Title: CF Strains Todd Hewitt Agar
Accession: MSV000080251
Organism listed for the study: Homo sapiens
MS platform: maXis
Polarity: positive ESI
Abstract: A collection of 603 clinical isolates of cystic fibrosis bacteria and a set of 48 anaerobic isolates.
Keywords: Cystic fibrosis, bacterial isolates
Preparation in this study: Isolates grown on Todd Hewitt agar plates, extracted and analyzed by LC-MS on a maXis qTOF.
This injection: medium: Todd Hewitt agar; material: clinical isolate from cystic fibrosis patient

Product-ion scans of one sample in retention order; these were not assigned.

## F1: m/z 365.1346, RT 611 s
- top (50-100%): 82.943; 107.101; 121.105; 137.056; 153.122; 176.111; 182.089; 183.078; 183.185; 193.082; 197.094; 227.005; 244.837; 251.245; 262.875; 305.152; 349.310; 353.153; 363.198
- high (20-50%): 160.842; 184.890

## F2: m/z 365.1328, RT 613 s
- top (50-100%): 87.048; 107.086; 159.115; 165.973; 183.185; 184.164; 305.190; 349.317
- high (20-50%): 80.972; 240.218; 249.964; 262.295; 268.116; 281.841; 345.237; 350.330; 363.205

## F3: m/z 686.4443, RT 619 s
- top (50-100%): 87.042; 683.442; 686.443
- high (20-50%): 115.080; 121.103; 133.096; 134.091; 157.115; 176.133; 186.134; 230.245; 233.182; 253.197; 258.162; 260.948; 262.180; 264.185; 282.189; 293.197; 320.876; 323.184; 336.316; 341.726; 377.297; 400.741; 409.757; 419.244; 458.276; 496.367; 521.293; 583.359; 607.358; 683.350; 683.941; 684.433; 684.575

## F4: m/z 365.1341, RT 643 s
- top (50-100%): 82.988; 83.084; 85.102; 120.901; 144.831; 183.184; 184.886; 250.149; 260.046; 284.299; 324.317; 345.110
- high (20-50%): 318.139

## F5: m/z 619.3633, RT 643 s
- top (50-100%): 619.367
- mid (5-20%): 107.968; 128.071; 183.061; 183.966; 227.175; 273.227; 288.886; 291.225; 296.258; 311.283; 336.322; 353.189; 365.417; 397.380; 452.277; 455.250; 463.293; 474.342; 475.243; 479.730; 486.288; 499.435; 515.335; 519.482; 535.006; 559.528; 560.527; 574.362; 599.333; 614.929; 615.595; 616.340; 616.621; 617.413; 617.604

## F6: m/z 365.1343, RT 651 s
- top (50-100%): 81.069; 82.988; 103.011; 110.033; 183.179; 184.895; 193.143; 213.006; 275.189; 289.119; 320.238; 363.190; 363.216
- high (20-50%): 158.962; 200.201; 303.667; 365.136

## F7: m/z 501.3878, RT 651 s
- top (50-100%): 107.964; 194.030; 200.030; 202.223; 225.065; 225.110; 227.201; 233.192; 247.078; 250.178; 262.962; 270.883; 330.153; 331.205; 333.176; 343.185; 358.146; 371.165; 383.149; 411.271; 414.207; 421.403; 424.932; 439.117; 443.301; 446.366; 457.305; 461.310; 478.812; 482.465; 498.330
- high (20-50%): 185.885; 265.168; 391.305; 457.344; 499.160

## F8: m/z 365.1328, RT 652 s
- top (50-100%): 138.067; 162.054; 163.073; 183.184; 183.203; 184.170; 193.795; 226.944; 240.269; 243.230; 273.039; 307.318; 312.951; 321.141; 323.200; 340.303; 363.200
- high (20-50%): 171.053; 175.133; 204.155; 256.264; 284.285; 324.316; 348.211

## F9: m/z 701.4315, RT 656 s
- top (50-100%): 701.431
- mid (5-20%): 313.201; 698.636; 698.957
- low (0-5%): 101.058; 132.858; 157.113; 158.969; 175.135; 176.059; 183.100; 185.117; 186.126; 228.957; 250.019; 261.289; 298.120; 301.790; 315.166; 389.242; 429.279; 430.909; 438.228; 441.689; 471.319; 485.362; 496.453; 509.412; 515.316; 516.508; 621.427; 627.020; 653.375; 667.480; 699.463; 699.514

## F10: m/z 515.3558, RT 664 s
- top (50-100%): 515.354
- high (20-50%): 469.317; 513.416
- mid (5-20%): 90.979; 95.086; 96.934; 111.119; 114.093; 121.098; 140.973; 144.988; 154.123; 159.113; 160.954; 166.096; 172.130; 194.999; 199.143; 235.155; 244.722; 251.041; 256.273; 256.908; 258.111; 258.245; 269.133; 281.298; 283.262; 328.178; 333.199; 345.792; 371.137; 373.181; 374.338; 490.182; 513.515

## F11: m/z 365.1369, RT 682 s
- top (50-100%): 64.979; 85.093; 107.085; 108.083; 158.964; 161.038; 162.053; 172.979; 179.090; 181.883; 301.166; 305.080; 316.360; 349.328; 363.317
- high (20-50%): 271.107

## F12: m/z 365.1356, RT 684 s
- top (50-100%): 162.050; 176.059; 190.898; 207.030; 236.846; 238.116; 299.188; 303.166; 324.315; 334.140; 349.328
- high (20-50%): 204.816

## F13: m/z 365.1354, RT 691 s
- top (50-100%): 90.977; 160.817; 169.112; 184.165
- high (20-50%): 126.976; 159.010; 162.045; 183.185; 196.860; 262.746; 316.832; 363.202; 363.346

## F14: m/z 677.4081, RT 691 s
- top (50-100%): 677.409
- high (20-50%): 631.404
- mid (5-20%): 87.040; 167.058; 177.070; 179.097; 179.140; 196.172; 200.950; 209.154; 218.920; 226.963; 256.908; 270.991; 275.035; 286.039; 298.002; 321.246; 342.770; 386.938; 405.375; 423.258; 430.240; 459.021; 465.192; 467.342; 477.057; 602.390; 607.304; 608.196; 663.775; 674.533; 675.333; 675.441; 675.530; 675.649

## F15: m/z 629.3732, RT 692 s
- top (50-100%): 629.374
- mid (5-20%): 95.066; 107.043; 132.089; 137.061; 158.964; 162.050; 174.013; 176.066; 184.982; 209.077; 216.757; 226.951; 231.968; 237.122; 243.948; 259.970; 267.186; 325.307; 335.937; 340.364; 361.367; 389.266; 395.881; 399.191; 483.353; 490.943; 497.278; 503.309; 544.995; 548.360; 556.715; 561.326; 570.980; 626.556; 627.495

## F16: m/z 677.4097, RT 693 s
- top (50-100%): 677.406
- mid (5-20%): 107.964; 112.038; 116.061; 148.036; 158.966; 161.014; 162.050; 176.064; 194.161; 330.198; 339.290; 343.223; 365.137; 373.146; 431.119; 433.980; 446.976; 467.975; 482.221; 495.262; 507.568; 533.546; 540.433; 542.450; 543.367; 545.450; 595.482; 605.513; 623.391; 627.531; 631.412; 635.815; 658.450; 671.084; 673.439

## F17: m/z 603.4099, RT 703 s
- top (50-100%): 603.404
- high (20-50%): 601.464
- mid (5-20%): 96.920; 133.087; 134.997; 144.853; 162.990; 240.989; 277.136; 283.172; 301.200; 326.951; 328.174; 335.111; 350.156; 354.137; 355.076; 367.256; 371.163; 373.184; 380.265; 438.215; 452.042; 452.283; 467.204; 475.483; 538.347; 542.326; 544.462; 549.446; 552.843; 559.482; 584.070; 600.392; 600.532; 601.390

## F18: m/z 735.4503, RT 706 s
- top (50-100%): 735.459
- mid (5-20%): 148.937; 164.005; 175.131; 185.988; 239.239; 288.197; 291.215; 313.206; 316.705; 358.191; 380.422; 408.205; 425.268; 458.326; 463.276; 477.291; 525.271; 552.771; 554.572; 566.953; 567.232; 568.720; 594.337; 619.370; 674.052; 687.277; 693.461; 695.462; 699.462; 716.138; 732.425; 732.566; 733.473; 733.546; 733.758

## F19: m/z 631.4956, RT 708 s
- top (50-100%): 474.315; 530.381; 586.441
- high (20-50%): 475.312; 531.379; 629.067
- mid (5-20%): 90.974; 161.171; 162.048; 176.063; 200.954; 226.951; 247.201; 256.905; 339.122; 346.994; 361.969; 371.156; 380.106; 399.299; 418.317; 419.253; 515.482; 535.349; 541.280; 566.865; 585.561; 587.159; 587.454; 588.437; 597.435; 628.753; 628.898; 629.321; 629.421; 629.626

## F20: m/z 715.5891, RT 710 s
- top (50-100%): 130.159; 530.377; 586.434
- high (20-50%): 474.311; 531.375; 587.438
- mid (5-20%): 87.046; 88.052; 123.939; 131.163; 164.004; 216.915; 221.181; 283.261; 309.190; 356.234; 404.146; 447.295; 457.187; 467.213; 474.655; 475.312; 510.663; 510.905; 525.846; 530.462; 532.403; 549.198; 575.507; 586.506; 588.451; 601.200; 602.917; 605.306; 612.409; 713.480

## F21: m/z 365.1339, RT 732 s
- top (50-100%): 100.087; 140.103; 154.915; 162.024; 162.052; 166.160; 167.166; 182.908; 226.948; 255.139; 279.078; 293.323; 324.321; 360.313; 363.160; 363.194
- high (20-50%): 349.311; 363.054; 363.258

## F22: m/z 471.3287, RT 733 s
- top (50-100%): 471.328
- mid (5-20%): 132.986; 148.116; 158.967; 161.021; 163.003; 176.029; 181.939; 197.013; 212.230; 216.918; 243.845; 244.265; 257.102; 267.030; 275.127; 275.292; 276.137; 283.255; 287.179; 296.296; 315.270; 328.318; 336.994; 348.866; 373.214; 379.307; 393.113; 411.158; 427.268; 429.325; 441.282; 468.495; 469.330; 469.379; 469.416

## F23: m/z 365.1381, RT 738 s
- top (50-100%): 90.980; 307.189
- high (20-50%): 120.053; 162.044; 163.047; 185.900; 201.053; 237.108; 252.967; 254.167; 277.111; 292.029; 319.142; 331.262
- mid (5-20%): 212.159

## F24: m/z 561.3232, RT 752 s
- top (50-100%): 559.379; 561.325
- high (20-50%): 515.318; 559.520
- mid (5-20%): 95.103; 103.130; 134.999; 139.090; 158.967; 176.065; 181.082; 181.944; 203.911; 217.085; 226.119; 226.954; 267.030; 290.212; 310.309; 317.098; 338.254; 357.165; 358.172; 371.170; 382.838; 411.259; 428.456; 429.147; 430.396; 490.275; 504.437; 516.340; 519.469; 526.511; 558.446; 559.311

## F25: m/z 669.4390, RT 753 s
- top (50-100%): 669.444
- mid (5-20%): 67.012; 87.046; 162.058; 187.121; 191.019; 195.110; 204.978; 208.075; 216.926; 219.179; 220.992; 223.137; 226.955; 283.266; 297.002; 298.971; 300.820; 311.302; 316.122; 340.250; 358.260; 382.186; 467.199; 475.136; 512.665; 519.334; 531.134; 537.354; 552.324; 591.410; 614.931; 632.966; 666.629; 667.576; 667.769

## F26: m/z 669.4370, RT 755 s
- top (50-100%): 669.439
- mid (5-20%): 130.168; 130.976; 158.965; 176.061; 176.082; 201.777; 226.957; 242.977; 243.949; 282.272; 283.257; 304.982; 311.296; 311.936; 314.075; 329.232; 400.900; 429.279; 433.333; 465.162; 467.209; 484.524; 512.821; 521.460; 531.298; 561.043; 577.453; 604.436; 610.232; 628.402; 658.913; 665.620; 665.707; 667.407; 667.543

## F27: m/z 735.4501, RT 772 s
- top (50-100%): 735.453
- high (20-50%): 226.948; 733.469
- mid (5-20%): 175.131; 177.126; 191.236; 209.074; 275.098; 322.213; 324.253; 365.224; 390.265; 456.393; 467.214; 474.313; 477.336; 534.378; 538.471; 541.423; 545.348; 597.502; 603.577; 620.292; 637.531; 651.327; 661.432; 665.431; 665.569; 689.438; 690.519; 697.468; 698.944; 704.474; 711.005; 732.764; 733.557

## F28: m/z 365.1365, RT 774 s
- top (50-100%): 183.184; 363.224
- high (20-50%): 64.064; 130.156; 191.071; 193.074; 225.050; 234.813; 274.244; 282.168; 293.125; 331.209; 365.140

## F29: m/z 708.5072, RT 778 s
- top (50-100%): 551.327; 607.388; 663.451
- high (20-50%): 495.263; 552.326; 608.387; 664.452
- mid (5-20%): 216.923; 218.919; 245.085; 287.988; 298.019; 300.919; 304.991; 309.749; 314.046; 325.309; 337.245; 355.869; 383.137; 391.179; 395.176; 423.167; 439.195; 453.034; 474.983; 479.660; 496.264; 509.189; 537.394; 551.467; 553.337; 610.397; 648.411; 663.563; 705.471

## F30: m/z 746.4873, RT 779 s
- top (50-100%): 663.450
- high (20-50%): 607.384; 664.452
- mid (5-20%): 87.043; 162.049; 163.055; 200.130; 203.125; 233.164; 264.178; 265.167; 278.204; 297.885; 309.986; 365.230; 371.234; 385.089; 398.915; 429.285; 467.212; 507.132; 537.396; 549.536; 551.330; 555.349; 583.885; 584.384; 604.512; 608.393; 618.508; 649.398; 662.989; 664.367; 665.461; 670.937; 744.519

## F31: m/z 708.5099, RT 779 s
- top (50-100%): 495.263; 551.326; 607.390; 663.452
- high (20-50%): 496.268; 552.331; 608.394; 664.455; 665.458
- mid (5-20%): 371.168; 439.202; 551.170; 553.329; 609.394; 661.937; 664.542; 705.452; 706.444
- low (0-5%): 175.126; 176.065; 177.126; 209.116; 216.924; 275.097; 286.035; 289.921; 439.663; 479.400; 480.820; 494.587; 497.279; 513.181; 526.849; 563.942; 589.023; 607.615

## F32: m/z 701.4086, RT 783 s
- top (50-100%): 701.411
- high (20-50%): 219.126; 226.961; 430.925; 551.322; 698.447; 698.942
- mid (5-20%): 158.970; 302.218; 304.972; 311.284; 353.161; 387.227; 413.252; 438.701; 447.800; 547.304; 547.341; 554.358; 566.476; 569.466; 572.572; 607.385; 611.412; 629.505; 637.360; 647.417; 681.444; 683.667; 685.429; 685.468; 686.421; 686.612; 699.013; 699.449; 699.696

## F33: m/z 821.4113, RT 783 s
- top (50-100%): 685.434; 686.436
- mid (5-20%): 156.139; 158.119; 158.191; 160.077; 226.948; 244.165; 463.770; 467.304; 471.909; 513.344; 551.539; 583.431; 607.392; 664.057; 679.338; 685.526; 687.439; 688.440; 701.434; 704.553; 754.163; 777.001
- low (0-5%): 87.042; 158.095; 162.113; 185.114; 382.092; 489.469; 515.996; 635.534; 684.597; 687.524; 690.165; 705.033

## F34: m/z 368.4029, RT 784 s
- top (50-100%): 368.403
- high (20-50%): 324.304
- mid (5-20%): 99.052; 157.089; 194.801; 256.260; 308.865; 322.294; 325.308; 331.835
- low (0-5%): 366.827

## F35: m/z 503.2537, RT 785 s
- top (50-100%): 503.252
- high (20-50%): 105.074; 399.200; 457.249
- mid (5-20%): 95.952; 98.094; 106.899; 261.203; 301.838; 323.927; 348.015; 367.326; 371.134; 399.231; 399.259; 400.213; 411.244; 415.216; 437.212; 444.311; 447.425; 458.254; 460.291; 469.329; 473.429; 486.814; 490.814; 494.777; 501.262; 501.341; 501.409

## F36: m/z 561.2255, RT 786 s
- top (50-100%): 559.281; 561.226
- high (20-50%): 515.221
- mid (5-20%): 80.933; 162.021; 189.064; 197.081; 226.908; 282.228; 285.047; 320.078; 327.708; 357.083; 358.143; 360.098; 371.112; 395.079; 404.462; 457.190; 516.235; 517.268; 522.212; 522.921; 536.259; 558.271; 558.345; 559.023; 559.414

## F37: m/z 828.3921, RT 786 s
- top (50-100%): 166.067
- high (20-50%): 167.075; 169.102
- mid (5-20%): 115.053; 123.068; 124.064; 125.043; 161.053; 162.061; 163.090; 164.077; 164.112; 165.010; 165.082; 165.900; 166.018; 181.995; 215.112; 302.827; 383.128; 490.824; 537.282; 550.657; 607.272; 608.299; 648.267; 651.226; 663.330; 664.327; 685.319; 686.325; 686.994; 687.306; 690.337; 701.327; 785.918

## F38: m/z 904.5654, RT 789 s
- top (50-100%): 242.238
- high (20-50%): 243.243; 663.328
- mid (5-20%): 136.882; 167.143; 226.905; 238.200; 240.087; 241.060; 241.133; 242.056; 242.136; 242.184; 243.077; 243.894; 245.088; 246.106; 247.126; 284.978; 429.147; 430.833; 478.729; 551.219; 607.275; 608.281; 664.328; 665.344; 685.319; 686.307; 687.286; 776.397; 779.418; 899.966; 901.977; 902.389; 902.490

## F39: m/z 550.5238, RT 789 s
- top (50-100%): 550.527
- mid (5-20%): 125.105; 174.025; 176.033; 200.913; 200.939; 208.908; 210.022; 218.004; 238.940; 245.028; 267.322; 275.970; 280.946; 298.295; 336.170; 348.920; 365.844; 390.676; 421.110; 426.191; 481.155; 486.432; 500.433; 544.133; 547.235; 547.300; 548.249; 548.421; 548.598; 548.999

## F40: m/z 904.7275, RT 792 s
- top (50-100%): 242.282
- mid (5-20%): 158.962; 226.951; 243.286; 430.916; 551.323; 607.385; 608.394; 663.453; 664.450; 904.725
- low (0-5%): 244.166; 247.166; 362.922; 552.325; 664.570; 665.456

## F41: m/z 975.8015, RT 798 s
- top (50-100%): 313.358
- high (20-50%): 314.362
- mid (5-20%): 84.043; 96.924; 106.963; 127.058; 192.039; 214.841; 216.918; 226.945; 229.956; 251.091; 255.899; 258.903; 285.313; 297.338; 298.181; 298.339; 306.905; 307.996; 311.105; 313.290; 314.004; 314.836; 341.127; 352.910; 370.876; 432.122; 589.776; 604.832; 620.360; 640.973; 655.987; 667.725; 710.649; 733.108
